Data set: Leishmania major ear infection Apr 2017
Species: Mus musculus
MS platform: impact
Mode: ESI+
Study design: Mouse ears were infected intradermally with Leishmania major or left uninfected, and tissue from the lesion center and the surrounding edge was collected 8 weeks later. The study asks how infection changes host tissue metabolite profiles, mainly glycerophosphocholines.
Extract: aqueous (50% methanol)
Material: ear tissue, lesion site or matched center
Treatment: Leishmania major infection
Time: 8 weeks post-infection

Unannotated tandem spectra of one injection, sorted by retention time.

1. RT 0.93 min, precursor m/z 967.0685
923.019 17
922.009 100
921.802 5
789.994 20
677.983 13
565.970 7
453.940 7
391.946 5
339.935 4
321.932 12
257.972 6
247.939 7
186.964 4
175.990 10

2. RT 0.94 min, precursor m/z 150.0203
146.987 8
136.026 8
136.001 8
105.052 19
105.008 16
103.062 21
102.978 22
100.940 10
99.010 10
97.017 14
95.055 16
84.967 100
79.062 7
77.046 7

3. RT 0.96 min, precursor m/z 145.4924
142.989 100
134.988 7
133.984 39
124.978 12
120.029 6
115.972 8
106.969 11
104.081 6
104.002 11
102.979 8
100.120 8
98.002 7
85.992 7
84.965 33

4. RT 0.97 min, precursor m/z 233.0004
216.944 62
213.929 65
208.933 52
205.006 74
204.948 45
203.941 51
192.951 48
185.933 58
170.965 56
168.980 71
140.981 51
128.996 46
85.036 100
84.045 47

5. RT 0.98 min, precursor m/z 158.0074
152.957 9
143.991 10
142.990 100
134.985 6
134.950 7
133.985 76
125.009 20
124.980 14
106.996 6
106.971 5
104.003 27
97.012 10
90.954 5
79.001 9

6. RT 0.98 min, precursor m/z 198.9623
194.990 15
193.049 8
192.981 20
188.975 22
176.986 68
174.977 100
170.966 19
158.971 13
156.969 26
154.952 9
152.952 8
132.962 8
97.014 18
84.965 20

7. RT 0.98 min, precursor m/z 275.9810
252.965 27
248.945 7
236.963 12
235.953 8
234.955 100
230.936 8
216.944 20
198.933 17
194.951 7
186.995 8
186.937 12
156.982 8
134.947 11
84.967 13

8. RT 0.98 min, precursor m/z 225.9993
206.985 14
199.925 11
193.133 10
190.966 11
188.982 17
184.970 51
174.989 100
165.932 11
158.992 17
156.965 10
136.960 19
133.077 11
131.978 11
120.085 20

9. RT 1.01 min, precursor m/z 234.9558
234.954 100
216.945 5
211.940 6
207.055 7
207.026 5
200.948 8
193.941 5
178.922 7
168.930 10
117.962 4
117.917 5
117.004 4
107.066 6
84.969 10

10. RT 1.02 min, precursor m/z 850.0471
808.995 17
807.999 100
675.980 23
655.995 8
563.976 7
543.968 8
452.937 7
431.945 8
348.980 10
339.943 8
245.936 16
175.990 10
93.024 9
92.038 9

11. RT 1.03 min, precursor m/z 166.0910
121.090 8
120.087 100
107.056 3
105.052 6
103.060 48
102.976 9
95.055 2
93.077 4
91.061 4
84.967 29
79.061 7

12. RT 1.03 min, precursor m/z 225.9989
193.047 16
184.972 75
175.990 15
174.989 100
163.953 13
154.948 21
144.059 33
134.945 13
134.068 13
127.117 13
120.091 19
113.969 23
104.002 22
84.952 12

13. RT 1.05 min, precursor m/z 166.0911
166.091 2
142.991 2
131.053 2
121.089 6
120.087 100
107.056 3
105.051 4
104.063 3
103.061 41
102.976 7
93.077 7
91.062 3
84.967 42
79.061 5

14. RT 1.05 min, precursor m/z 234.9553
234.955 100
218.952 14
216.942 39
201.926 14
199.934 16
198.936 25
186.946 24
183.916 22
170.964 23
169.937 18
168.931 14
152.954 15
90.957 22
84.965 23

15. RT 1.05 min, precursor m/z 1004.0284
945.023 8
943.990 19
923.852 5
922.007 7
789.997 10
709.674 5
677.983 6
321.932 5
102.978 5
95.014 5
86.103 13
84.966 27
84.918 5
84.088 100

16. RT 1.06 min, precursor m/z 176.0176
156.972 20
152.958 18
134.949 15
125.006 26
106.998 19
104.003 17
102.978 23
97.015 26
96.997 15
95.020 19
90.953 18
88.958 22
84.967 100
79.003 15

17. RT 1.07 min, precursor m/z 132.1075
129.995 7
121.035 6
120.986 15
120.970 12
109.021 8
104.002 28
102.973 7
97.014 13
96.030 7
95.023 7
94.998 10
86.103 45
85.993 6
84.967 100

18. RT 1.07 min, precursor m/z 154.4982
151.994 15
143.993 15
142.988 100
135.001 6
134.945 9
133.984 45
129.054 6
124.058 6
122.990 6
108.963 9
106.969 6
104.003 42
95.996 6
85.992 6

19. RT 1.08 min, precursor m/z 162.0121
153.979 13
151.995 12
146.959 14
142.988 100
134.953 15
133.983 52
132.017 17
123.011 17
121.027 12
118.018 26
105.072 13
104.002 38
84.957 12
78.992 12

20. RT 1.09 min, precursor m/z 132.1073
125.977 6
120.986 5
114.098 6
105.995 7
104.003 19
102.976 7
95.000 7
92.962 4
86.104 33
86.067 10
85.038 7
84.967 100
80.997 6
80.022 7

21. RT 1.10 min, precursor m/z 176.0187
170.968 72
158.973 68
156.963 82
138.955 49
134.989 42
134.948 57
104.003 73
102.975 45
97.015 46
97.000 50
95.001 57
88.961 48
84.967 100
79.005 67

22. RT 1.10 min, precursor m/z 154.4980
152.954 10
142.990 100
133.987 45
124.981 12
124.018 5
115.973 12
105.027 5
104.003 30
99.009 5
97.015 9
96.025 5
95.025 5
95.002 6
93.076 5

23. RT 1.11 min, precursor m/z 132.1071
124.983 14
120.987 21
111.019 8
105.003 10
104.002 44
102.977 41
94.999 10
90.063 23
86.959 7
86.103 18
84.968 100
84.024 12
79.007 9
76.989 8

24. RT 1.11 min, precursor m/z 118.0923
118.093 47
115.012 28
104.094 7
104.003 100
103.982 8
103.061 23
102.129 5
97.003 25
94.998 19
88.031 8
78.992 9
76.987 10

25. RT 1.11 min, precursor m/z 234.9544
234.955 100
217.946 9
216.943 9
198.928 13
186.939 7
180.928 12
174.991 6
169.996 6
169.937 10
168.970 8
156.001 10
120.092 6
108.074 7
84.971 10

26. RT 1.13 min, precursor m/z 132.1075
124.981 26
115.977 10
113.012 18
112.970 11
105.996 11
104.002 38
102.978 17
97.001 12
93.027 13
89.008 11
88.021 12
87.105 11
86.104 69
84.967 100

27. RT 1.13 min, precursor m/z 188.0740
188.077 31
176.984 22
170.967 21
150.965 17
146.063 21
144.093 23
143.080 40
118.948 21
118.071 100
113.968 18
102.976 22
90.953 29
86.107 39
84.966 61

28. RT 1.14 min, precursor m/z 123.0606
123.061 100
120.017 5
113.009 5
106.037 4
105.076 4
105.009 4
104.004 12
99.004 4
97.013 8
96.050 10
95.000 11
80.057 34
79.009 5
78.041 5

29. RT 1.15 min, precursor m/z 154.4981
152.954 11
151.995 20
148.976 12
142.990 100
133.983 40
132.968 8
117.012 8
105.003 12
104.001 39
97.015 13
97.000 10
96.020 10
95.017 8
94.987 7

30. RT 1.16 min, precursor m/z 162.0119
151.992 15
142.990 91
136.958 20
134.945 13
133.985 100
123.010 17
115.973 18
107.963 9
105.000 13
104.001 46
103.055 10
102.976 13
97.002 10
84.966 30

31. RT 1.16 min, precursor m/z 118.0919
118.091 6
116.013 4
115.011 4
105.997 5
105.048 8
105.004 6
104.003 100
97.000 12
94.997 34
85.991 5
78.992 7

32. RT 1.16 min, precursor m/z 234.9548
234.955 100
216.943 15
210.099 6
204.944 8
203.940 7
201.923 6
201.006 6
198.931 8
194.959 13
186.940 11
120.084 8
119.095 6
119.056 7
84.966 9

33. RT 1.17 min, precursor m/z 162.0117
152.958 41
147.004 34
142.991 94
134.949 19
133.983 82
131.976 12
120.985 13
119.069 13
116.931 13
115.978 24
113.009 18
104.001 42
85.994 14
84.967 100

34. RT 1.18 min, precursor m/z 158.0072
152.958 5
143.987 9
142.990 100
133.985 51
125.009 15
124.981 14
117.940 4
115.974 5
106.999 7
104.002 8
97.015 14
96.999 11
93.028 4
79.004 10

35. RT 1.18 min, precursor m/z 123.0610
123.061 94
116.992 6
116.938 13
113.010 10
106.993 7
106.044 9
105.054 6
97.965 8
97.014 11
97.001 7
94.999 7
80.058 100
78.042 10
75.016 8

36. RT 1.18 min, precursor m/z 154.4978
142.990 100
137.848 9
135.007 10
134.954 14
133.984 80
124.973 11
124.013 8
118.927 9
111.059 8
108.960 8
105.006 13
104.004 22
97.015 11
94.998 21

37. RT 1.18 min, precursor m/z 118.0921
118.092 39
113.006 48
107.007 11
105.002 17
104.103 5
104.004 100
103.057 19
103.032 11
97.032 13
97.003 23
94.997 39
91.063 13
85.991 6
74.981 8

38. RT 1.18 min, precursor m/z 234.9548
234.953 100
227.968 8
216.930 13
213.926 11
207.962 8
204.946 15
203.944 21
198.928 10
183.918 8
179.973 9
160.915 9
148.995 13
145.075 10
84.967 12

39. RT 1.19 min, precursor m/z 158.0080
152.958 13
143.990 4
142.990 100
133.985 48
125.009 5
124.979 13
115.984 6
113.007 4
107.000 11
104.001 15
97.014 22
94.998 6
90.957 6
79.002 11

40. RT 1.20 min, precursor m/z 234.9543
234.956 100
216.946 13
216.918 10
213.926 12
208.929 10
204.952 13
203.941 14
198.938 11
186.937 9
183.912 8
170.966 19
169.938 14
85.058 10
84.050 10

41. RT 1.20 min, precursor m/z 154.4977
152.958 10
143.998 15
142.991 100
142.966 8
136.937 10
134.948 15
133.986 32
131.006 10
117.929 9
115.975 13
109.964 13
107.997 10
107.955 12
104.001 18

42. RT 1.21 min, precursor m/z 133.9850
133.985 100
128.965 7
125.010 9
124.979 13
116.940 9
113.009 11
109.029 6
106.009 9
104.005 7
97.963 6
97.014 15
97.003 8
88.949 6
78.991 8

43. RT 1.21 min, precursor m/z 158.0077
152.955 5
151.996 7
142.990 100
134.985 8
133.985 69
125.007 10
124.979 8
115.974 5
106.998 5
106.970 5
104.002 16
97.014 19
97.003 12
79.005 11

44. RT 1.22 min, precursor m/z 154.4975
152.953 37
142.989 84
136.940 23
134.994 14
133.986 100
124.980 21
113.010 14
111.060 14
110.040 13
105.001 13
103.998 25
97.018 14
97.001 18
79.005 17

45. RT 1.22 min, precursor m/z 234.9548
234.955 100
230.932 11
216.948 23
204.945 20
203.949 17
201.932 22
198.930 18
196.923 14
186.942 12
179.975 10
169.939 14
168.930 16
98.990 15
84.967 12

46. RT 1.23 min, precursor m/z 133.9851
133.984 100
125.979 17
125.156 8
124.980 7
116.938 28
115.968 8
104.002 26
103.974 7
98.978 8
97.031 7
90.950 7
85.993 9
84.970 9
79.004 27

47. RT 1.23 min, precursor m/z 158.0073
152.958 6
143.988 9
142.990 100
142.966 6
134.985 6
134.946 5
133.985 65
125.007 5
124.981 15
106.969 5
104.004 15
97.013 18
97.003 10
94.998 9

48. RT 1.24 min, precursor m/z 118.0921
118.092 23
115.011 3
113.007 4
104.995 5
104.003 100
103.060 11
97.016 6
97.000 9
94.997 12
92.062 2
91.060 3
85.993 5
79.010 8

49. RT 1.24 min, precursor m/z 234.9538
234.953 100
219.937 17
216.943 19
214.933 9
204.953 8
198.934 16
169.936 18
168.984 8
167.021 10
158.996 12
134.941 8
128.991 8
125.044 8
84.964 11

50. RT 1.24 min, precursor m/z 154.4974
152.957 9
142.991 100
137.038 9
136.090 10
134.942 9
134.177 12
133.985 84
126.010 10
124.982 9
106.964 11
104.002 28
95.003 13
94.073 9
82.020 9

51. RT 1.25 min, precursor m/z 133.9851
133.984 100
124.981 40
119.057 10
116.940 8
113.007 8
106.011 9
105.007 32
104.002 19
103.062 12
97.966 11
97.003 19
93.028 11
85.996 8
79.003 16

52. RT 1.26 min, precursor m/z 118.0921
118.091 40
113.008 4
104.003 100
103.975 12
103.063 8
97.907 5
97.004 16
95.103 5
95.056 5
94.997 6
94.983 7
93.073 4
88.959 7
85.991 5

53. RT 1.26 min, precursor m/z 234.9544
234.955 100
214.931 6
204.929 7
199.928 6
198.934 16
186.945 13
185.910 7
183.916 14
170.966 8
169.934 15
168.932 11
152.952 10
124.993 7
120.982 6

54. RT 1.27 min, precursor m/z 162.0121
142.991 100
133.985 39
131.010 10
125.967 10
124.980 28
115.972 13
110.003 15
106.968 18
104.003 41
102.976 14
97.002 22
95.097 11
94.998 22
84.967 41

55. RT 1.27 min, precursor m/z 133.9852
133.985 100
124.983 21
116.991 8
116.970 9
116.939 10
115.973 18
115.005 8
106.969 11
104.003 43
102.961 5
97.964 8
97.013 28
92.952 13
85.991 6

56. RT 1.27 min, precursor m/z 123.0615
123.061 100
118.029 8
116.999 8
110.984 6
104.003 9
98.994 7
97.007 12
96.049 28
87.027 8
84.968 9
80.057 58
78.997 11
78.039 7
77.015 7

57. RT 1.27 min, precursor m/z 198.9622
192.987 10
188.986 8
176.982 52
175.976 16
174.979 100
170.965 8
157.968 11
156.972 11
152.955 24
134.948 9
100.950 10
96.999 9
88.963 8
84.967 20

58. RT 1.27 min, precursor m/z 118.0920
118.094 43
116.015 8
115.012 6
114.006 7
104.002 100
103.062 6
99.027 8
97.001 34
95.994 7
94.998 6
91.062 11
85.994 9
78.992 29
76.977 8

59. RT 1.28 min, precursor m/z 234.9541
234.954 100
230.942 9
216.945 20
213.927 16
210.939 14
206.983 9
201.925 17
188.978 14
181.006 12
174.990 17
169.938 18
168.930 9
100.083 11
78.993 13

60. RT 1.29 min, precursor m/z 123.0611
123.061 100
120.933 14
115.985 14
108.005 14
107.065 12
106.071 10
106.036 9
104.002 65
96.946 7
96.054 43
93.024 9
88.999 11
84.964 12
80.057 92
